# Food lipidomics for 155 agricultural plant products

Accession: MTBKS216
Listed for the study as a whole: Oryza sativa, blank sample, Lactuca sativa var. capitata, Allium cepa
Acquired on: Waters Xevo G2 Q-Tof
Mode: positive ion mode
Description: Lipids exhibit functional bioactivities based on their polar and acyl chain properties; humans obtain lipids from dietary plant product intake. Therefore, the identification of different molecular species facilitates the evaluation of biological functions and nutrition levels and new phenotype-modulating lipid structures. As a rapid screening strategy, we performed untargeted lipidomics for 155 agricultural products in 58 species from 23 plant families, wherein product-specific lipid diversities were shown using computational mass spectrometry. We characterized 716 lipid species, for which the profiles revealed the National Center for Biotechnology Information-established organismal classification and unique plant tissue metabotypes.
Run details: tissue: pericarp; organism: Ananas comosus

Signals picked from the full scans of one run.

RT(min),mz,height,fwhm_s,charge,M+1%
3.27,1143.8777,4.9e2,4,-,-
3.29,694.5249,6.7e2,6,-,-
3.30,313.3377,7.2e2,4,-,-
3.30,1159.8324,6.0e2,3,-,-
3.30,118.0859,3.7e2,5,-,-
3.30,177.0552,7.6e2,4,-,-
3.30,666.5031,6.0e2,4,-,-
3.30,680.5063,4.5e2,6,-,-
3.30,566.3795,3.7e2,5,-,-
3.30,694.5082,8.2e2,6,-,-
3.30,1160.8203,4.9e2,5,-,-
3.30,255.2059,4.5e2,1,-,-
3.31,597.4079,1.6e3,3,-,-
3.31,636.4602,1.2e3,2,1,41
3.31,369.3326,6.7e2,3,-,-
3.31,740.5232,4.0e2,4,-,-
3.32,279.1538,5.6e2,6,-,-
3.32,393.2938,3.6e2,7,-,-
3.33,449.3322,4.6e2,4,-,-
3.35,360.3224,1.5e3,3,-,-
3.35,188.9598,1.0e3,21,-,-
3.35,111.0907,5.8e2,9,-,-
3.36,587.4228,9.7e2,10,-,-
3.37,385.3819,1.4e3,5,-,-
3.37,1163.8537,6.5e2,4,-,-
3.37,653.4998,4.4e2,4,-,-
3.39,190.9586,8.5e2,69,-,-
3.39,601.4315,4.0e2,8,-,-
3.41,631.4605,1.3e3,7,-,-
3.41,1172.9170,1.2e3,5,-,-
3.41,714.5012,3.9e2,11,-,-
3.43,608.4837,8.0e2,6,-,-
3.43,798.5520,3.6e2,8,-,-
3.45,171.1539,7.8e2,10,-,-
3.47,838.5535,4.6e2,4,-,-
3.49,337.2719,7.4e2,3,-,-
3.49,808.8686,4.5e2,8,-,-
3.50,553.4383,1.1e3,5,-,-
3.50,818.5950,6.6e2,4,-,-
3.50,171.1483,6.0e2,10,-,-
3.52,613.4323,1.5e3,5,-,-
3.52,745.5157,1.1e3,3,-,-
3.52,745.1675,8.8e2,5,-,-
3.52,190.9569,7.1e2,14,-,-
3.52,830.5646,4.2e2,5,-,-
3.53,958.6326,1.3e3,4,-,-
3.53,969.6349,8.5e2,4,-,-
3.53,745.8419,6.1e2,2,-,-
3.53,774.5619,3.8e2,6,-,-
3.54,279.1656,6.7e2,4,-,-
3.54,997.6671,6.6e2,4,-,-
3.54,982.6302,5.1e2,3,-,-
3.54,856.4790,3.7e2,5,-,-
3.55,1045.4685,1.1e3,3,-,-
3.55,975.5461,1.0e3,3,1,77
3.55,731.5081,1.0e3,4,-,-
3.55,498.4487,6.0e2,3,-,-
3.56,647.4787,1.5e3,3,-,-
3.56,721.5364,9.9e2,4,-,-
3.56,730.5033,9.3e2,5,3,131
3.56,904.6060,7.9e2,2,-,-
3.56,601.4518,3.9e2,3,-,-
3.57,169.1317,4.3e2,3,-,-
3.58,498.4632,8.5e2,3,-,-
3.58,393.3148,4.9e2,3,-,-
3.58,715.8326,1.6e3,4,1,54
3.58,877.5579,1.2e3,4,1,31
3.58,855.5049,6.2e2,2,-,-
3.58,867.1210,5.5e2,2,-,-
3.58,515.4592,5.0e2,3,-,-
3.58,695.8107,4.5e2,2,-,-
3.58,338.3467,1.1e3,3,-,-
3.58,1021.7060,8.8e2,2,-,-
3.58,377.2771,7.3e2,3,-,-
3.58,786.5577,4.8e2,4,-,-
3.58,877.2621,4.8e2,3,-,-
3.58,862.5833,4.2e2,3,-,-
3.58,681.4672,4.0e2,5,-,-
3.58,857.5077,3.7e2,2,-,-
3.59,170.1301,1.0e3,11,-,-
3.59,515.4673,9.7e2,2,-,-
3.59,177.0557,9.0e2,7,-,-
3.59,561.4357,8.3e2,2,-,-
3.59,657.4404,6.6e2,3,-,-
3.59,673.1430,5.8e2,4,-,-
3.59,546.5030,3.8e2,4,-,-
3.59,1000.1843,3.7e2,2,-,-
3.59,859.5472,8.7e2,2,-,-
3.59,1020.7058,6.2e2,2,2,111
3.59,835.5576,5.4e2,2,-,-
3.59,709.5196,5.2e2,4,-,-
3.59,620.4837,4.5e2,2,-,-
3.60,599.5066,1.1e3,2,-,-
3.60,708.5496,8.1e2,6,-,-
3.60,723.5511,8.1e2,6,-,-
3.60,856.5388,5.5e2,4,-,-
3.60,1043.2055,4.9e2,5,-,-
3.60,811.5378,4.2e2,2,-,-
3.60,694.5185,1.4e3,5,1,55
3.60,750.5418,1.2e3,2,-,-
3.60,797.5850,5.0e2,3,-,-
3.60,931.6284,4.5e2,5,-,-
3.61,999.1878,1.1e3,3,2,73
3.61,936.5623,4.5e2,2,-,-
3.61,149.0240,1.4e3,21,-,-
3.61,1021.1999,1.0e3,4,-,-
3.61,930.6066,8.4e2,5,-,-
3.61,666.1201,8.1e2,3,-,-
3.61,167.0350,4.5e2,3,-,-
3.62,832.5456,1.0e3,1,-,-
3.62,796.5842,8.5e2,4,-,-
3.62,758.4791,8.1e2,3,1,53
3.62,666.7879,6.3e2,4,-,-
3.62,751.5386,5.3e2,5,-,-
3.62,656.4480,3.7e2,4,-,-
3.63,652.1158,8.5e2,3,-,-
3.63,171.1520,6.0e2,31,-,-
3.63,891.5918,5.9e2,5,-,-
3.63,419.3193,4.1e2,17,-,-
3.64,574.4888,1.1e3,4,-,-
3.64,279.1634,9.8e2,3,-,-
3.64,862.2379,6.4e2,4,-,-
3.64,643.7812,5.0e2,4,-,-
3.65,728.5161,1.4e3,8,-,-
3.65,866.6105,7.3e2,3,-,-
3.66,849.5742,6.0e2,3,-,-
3.66,615.4541,5.3e2,5,-,-
3.66,728.5018,1.5e3,4,-,-
3.66,839.5303,9.6e2,2,-,-
3.66,651.7849,9.4e2,5,-,-
3.66,171.1482,8.1e2,14,-,-
3.66,685.4484,8.0e2,4,-,-
3.66,956.1562,7.5e2,2,-,-
3.66,789.5330,6.8e2,6,-,-
3.66,633.4716,6.5e2,2,-,-
3.66,847.2288,6.3e2,4,3,136
3.66,682.5258,5.1e2,2,-,-
3.66,801.6081,4.3e2,1,-,-
3.66,931.6099,3.7e2,3,-,-
3.67,724.5222,1.3e3,4,-,-
3.67,636.7687,1.2e3,3,-,-
3.67,622.0921,1.1e3,3,-,-
3.67,562.4225,1.0e3,4,-,-
3.67,694.5304,9.9e2,3,1,39
3.67,651.4390,9.0e2,2,-,-
3.67,695.5135,7.5e2,2,-,-
3.67,766.5319,5.8e2,3,-,-
3.67,817.8771,4.1e2,7,3,110
3.67,844.5532,3.8e2,1,-,-
3.67,647.4891,3.7e2,7,-,-
3.67,808.5462,1.6e3,3,-,-
3.67,688.4822,6.4e2,4,-,-
3.67,784.5061,4.4e2,7,-,-
3.68,809.5636,1.4e3,2,-,-
3.68,622.1046,1.2e3,5,1,35
3.68,784.5408,1.2e3,3,-,-
3.68,607.4212,8.7e2,6,-,-
3.68,848.5592,8.6e2,4,-,-
3.68,844.5882,7.5e2,4,-,-
3.68,587.5029,5.6e2,3,-,-
3.68,547.4319,5.5e2,6,-,-
3.68,786.5629,5.4e2,3,-,-
3.68,759.5189,4.7e2,2,-,-
3.69,856.5600,9.6e2,7,-,-
3.69,912.1473,9.2e2,6,-,-
3.69,622.7665,8.3e2,3,-,-
3.69,169.1365,3.7e2,7,-,-
3.71,890.1268,1.4e3,6,-,-
3.71,608.0922,4.0e2,7,-,-
3.71,190.9663,3.8e2,7,-,-
3.75,431.3828,1.1e3,8,-,-
3.75,599.0893,9.9e2,6,-,-
3.77,776.5563,1.6e3,10,-,-
3.77,878.5900,1.2e3,11,-,-
3.77,755.5347,1.2e3,9,-,-
3.77,601.5212,1.1e3,9,-,-
3.77,880.6145,1.0e3,7,-,-
3.80,739.8460,1.5e3,9,-,-
3.80,824.0877,1.4e3,6,-,-
3.80,760.5187,1.2e3,7,-,-
3.80,744.5352,9.5e2,18,-,-
3.80,167.0342,6.7e2,9,-,-
3.80,741.5273,4.9e2,10,-,-
3.83,573.4929,7.5e2,19,-,-
3.83,802.6086,4.1e2,10,-,-
3.86,702.5028,1.4e3,11,-,-
3.86,1035.2167,1.0e3,6,2,94
3.88,973.6654,1.2e3,5,-,-
3.90,661.1311,1.0e3,6,-,-
3.90,718.5419,6.0e2,3,-,-
3.92,646.4623,1.1e3,5,-,-
3.92,970.1824,9.5e2,5,-,-
3.94,631.7772,1.5e3,7,-,-
3.94,735.0350,1.4e3,7,2,57
3.94,188.9594,6.8e2,34,-,-
3.94,713.0212,5.4e2,12,-,-
3.96,607.7717,1.7e3,9,-,-
3.96,617.5015,1.4e3,9,-,-
3.96,822.6078,1.0e3,9,-,-
3.96,597.4896,5.9e2,21,-,-
4.03,603.5369,1.3e3,14,-,-
4.03,593.4253,1.1e3,11,-,-
4.03,882.6044,1.0e3,7,-,-
4.03,576.5125,8.2e2,18,-,-
4.03,709.5341,6.1e2,9,-,-
4.03,763.8699,4.3e2,9,-,-
4.06,337.2722,8.7e2,12,-,-
4.06,746.5783,5.8e2,14,-,-
4.09,713.4915,8.3e2,14,-,-
4.09,169.1326,5.5e2,21,-,-
4.13,726.5795,1.3e3,11,-,-
4.13,599.4812,5.6e2,8,-,-
4.13,710.4773,4.2e2,17,-,-
4.16,800.5862,6.9e2,12,-,-
4.16,729.5422,3.8e2,17,-,-
4.20,1517.1199,1.5e3,11,-,-
4.20,335.2631,4.0e2,14,-,-
4.24,768.5954,1.6e3,7,-,-
4.24,950.6724,1.4e3,9,-,-
4.24,719.5168,1.1e3,11,-,-
4.24,758.7044,9.2e2,9,-,-
4.24,1457.0643,4.9e2,20,-,-
4.27,1542.1815,1.3e3,8,-,-
4.27,1459.0456,1.1e3,6,-,-
4.27,1458.0598,7.8e2,12,-,-
4.30,727.5336,1.6e3,18,1,46
4.30,577.5270,1.3e3,18,-,-
4.30,339.2892,1.2e3,18,-,-
4.30,698.4826,5.7e2,16,-,-
4.34,712.4881,1.4e3,12,-,-
4.34,673.4752,8.6e2,26,-,-
4.37,1457.0338,5.1e2,27,-,-
4.40,757.5493,1.6e3,10,-,-
4.40,576.5075,1.5e3,14,-,-
4.44,851.6194,1.4e3,12,-,-
4.44,621.5401,1.3e3,8,-,-
4.44,188.9575,9.0e2,45,-,-
4.44,207.1586,4.7e2,26,-,-
4.47,812.6309,1.7e3,14,-,-
4.47,601.5164,1.4e3,22,-,-
4.50,807.0900,1.6e3,10,-,-
4.50,1521.1703,1.1e3,8,-,-
4.50,989.7041,5.3e2,8,-,-
4.50,697.4755,4.5e2,10,-,-
4.53,688.4764,1.4e3,10,-,-
4.53,1548.2020,8.3e2,7,-,-
4.53,689.5005,6.5e2,14,-,-
4.53,199.1691,4.2e2,20,-,-
4.56,691.5068,1.6e3,46,-,-
4.56,615.4965,1.5e3,8,-,-
4.56,785.0737,1.2e3,8,-,-
4.56,1459.0727,6.6e2,15,1,66
4.60,808.5868,1.1e3,12,1,72
4.60,692.5242,1.1e3,11,-,-
4.61,738.6246,1.2e3,6,-,-
4.61,763.0638,9.2e2,5,-,-
4.61,740.5437,7.5e2,10,-,-
4.61,429.3786,7.0e2,16,-,-
4.61,741.0587,4.2e2,7,-,-
4.63,943.6290,1.1e3,4,-,-
4.63,715.5092,1.0e3,30,-,-
4.63,582.4950,8.8e2,4,-,-
4.64,845.6633,1.5e3,13,-,-
4.64,1153.8809,1.2e3,5,-,-
4.64,976.7025,1.1e3,5,-,-
4.64,170.1285,1.1e3,46,-,-
4.64,781.5692,9.4e2,11,-,-
4.64,610.5688,8.7e2,8,-,-
4.64,760.6765,5.0e2,9,-,-
4.67,391.2789,1.2e3,23,-,-
4.67,781.5549,1.0e3,9,-,-
4.67,770.5715,6.7e2,6,-,-
4.67,846.6538,6.4e2,11,-,-
4.67,1485.0862,3.7e2,9,-,-
4.70,190.9535,5.0e2,13,-,-
4.72,969.6508,1.5e3,6,-,-
4.72,147.9293,7.4e2,18,-,-
4.72,712.4942,6.9e2,25,-,-
4.72,190.9631,5.1e2,18,-,-
4.72,171.1450,5.1e2,11,-,-
4.74,812.6152,1.6e3,16,-,-
4.74,841.6413,1.5e3,10,-,-
4.74,765.6334,8.4e2,11,-,-
4.74,339.2771,8.4e2,17,-,-
4.74,814.6190,7.9e2,19,-,-
4.74,888.6895,5.4e2,7,-,-
4.74,746.6013,3.7e2,14,-,-
4.76,688.5079,1.1e3,12,1,70
4.76,755.5828,7.1e2,10,-,-
4.76,916.6971,3.6e2,5,-,-
4.79,613.4796,1.2e3,5,-,-
4.79,651.5809,7.6e2,9,-,-
4.79,821.5616,6.2e2,8,-,-
4.79,803.6504,5.7e2,12,-,-
4.79,603.5313,5.5e2,12,-,-
4.79,604.5307,4.8e2,13,-,-
4.81,691.5160,1.5e3,14,-,-
4.81,1348.9008,1.2e3,8,-,-
4.81,688.4866,1.1e3,11,-,-
4.81,341.3045,1.0e3,11,-,-
4.81,828.6504,9.2e2,9,-,-
4.84,662.5700,1.4e3,6,1,44
4.84,783.5824,1.4e3,6,-,-
4.84,337.2780,1.2e3,7,-,-
4.84,816.6550,1.1e3,9,-,-
4.84,574.4881,7.8e2,7,-,-
4.84,597.5396,6.3e2,10,-,-
4.84,723.4049,5.3e2,6,-,-
4.84,930.5516,5.2e2,8,-,-
4.86,991.7011,1.3e3,9,1,38
4.86,704.5890,1.1e3,6,-,-
4.86,665.5084,1.0e3,6,-,-
4.86,696.4706,5.9e2,5,-,-
4.86,427.3698,5.3e2,8,-,-
4.89,600.5088,6.4e2,14,-,-
4.89,577.5178,6.1e2,5,-,-
4.89,646.0099,5.0e2,6,-,-
4.89,705.5720,4.3e2,7,-,-
4.90,820.6743,1.2e3,3,-,-
4.90,643.4931,1.0e3,5,1,42
4.90,746.5689,9.5e2,8,-,-
4.90,728.6076,6.3e2,4,1,51
4.92,901.5435,1.1e3,7,1,83
4.92,177.0573,4.4e2,4,-,-
4.92,534.4445,4.3e2,4,-,-
4.92,661.5594,4.0e2,6,-,-
4.93,664.5162,7.8e2,5,-,-
4.93,573.4904,4.6e2,3,-,-
4.93,714.5898,4.5e2,4,1,71
4.94,623.5009,1.3e3,2,-,-
4.94,1312.8266,7.4e2,3,-,-
4.94,754.5559,7.1e2,5,-,-
4.94,520.4319,6.3e2,4,-,-
4.94,111.0900,4.7e2,21,-,-
4.94,601.4864,4.6e2,4,-,-
4.94,1190.7778,4.3e2,3,-,-
4.94,791.6231,3.9e2,4,-,-
4.94,1313.8481,3.9e2,4,-,-
4.94,978.7166,3.8e2,5,-,-
4.94,901.5646,3.7e2,4,-,-
4.94,687.5660,3.6e2,4,-,-
4.95,699.5916,8.3e2,4,-,-
4.95,611.5352,4.5e2,8,-,-
4.95,392.2832,4.4e2,11,-,-
4.95,737.5406,3.8e2,4,-,-
4.95,663.5200,1.4e3,4,-,-
4.95,801.6135,1.2e3,4,-,-
4.95,547.4321,8.1e2,4,-,-
4.95,673.4816,6.4e2,16,-,-
4.95,697.4803,6.0e2,3,-,-
4.95,301.2142,4.5e2,2,-,-
4.95,207.1515,4.1e2,3,-,-
4.96,592.4974,1.4e3,4,-,-
4.96,672.5847,1.2e3,6,-,-
4.96,584.5189,1.1e3,4,-,-
4.96,781.6276,1.1e3,2,1,31
4.96,686.5915,7.5e2,3,-,-
4.96,701.5956,5.9e2,4,-,-
4.96,673.5759,4.9e2,4,-,-
4.96,820.6614,4.8e2,4,-,-
4.96,392.2902,4.0e2,3,-,-
4.96,623.4899,1.3e3,2,2,95
4.96,688.4949,1.1e3,3,-,-
4.96,856.5947,1.0e3,3,-,-
4.96,888.5940,7.6e2,1,-,-
4.96,813.5973,4.4e2,3,-,-
4.96,728.5965,4.1e2,4,-,-
4.96,815.6490,3.9e2,1,-,-
4.97,800.6028,1.3e3,4,-,-
4.97,844.5828,1.2e3,4,-,-
4.97,660.5759,8.7e2,3,-,-
4.97,700.6084,8.5e2,5,-,-
4.97,775.6454,5.6e2,3,-,-
4.97,169.1326,5.3e2,24,-,-
4.97,700.5713,5.3e2,3,-,-
4.97,577.5079,5.1e2,3,-,-
4.97,129.1031,4.5e2,17,-,-
4.97,687.5859,4.5e2,4,-,-
4.97,695.4626,4.4e2,22,-,-
4.98,672.5725,1.3e3,2,-,-
4.98,621.9773,1.0e3,4,2,42
4.98,171.1493,6.6e2,33,-,-
4.98,858.7261,5.5e2,3,-,-
4.98,844.6100,1.6e3,8,1,68
4.98,700.5949,1.2e3,5,-,-
4.98,1224.9213,9.2e2,4,-,-
4.98,717.5102,6.6e2,2,-,-
4.99,818.6586,6.5e2,3,-,-
4.99,775.6049,6.5e2,4,-,-
4.99,636.5985,6.1e2,3,-,-
4.99,279.1595,3.8e2,2,-,-
5.00,1361.8864,1.5e3,5,1,69
5.00,826.6183,6.5e2,3,-,-
5.00,673.4709,5.3e2,3,-,-
5.00,636.5609,5.3e2,2,-,-
5.00,698.4723,4.6e2,3,-,-
5.00,1016.7386,4.2e2,5,-,-
5.00,128.1063,3.8e2,7,-,-
5.00,391.2849,1.4e3,16,-,-
5.00,845.5991,8.5e2,4,-,-
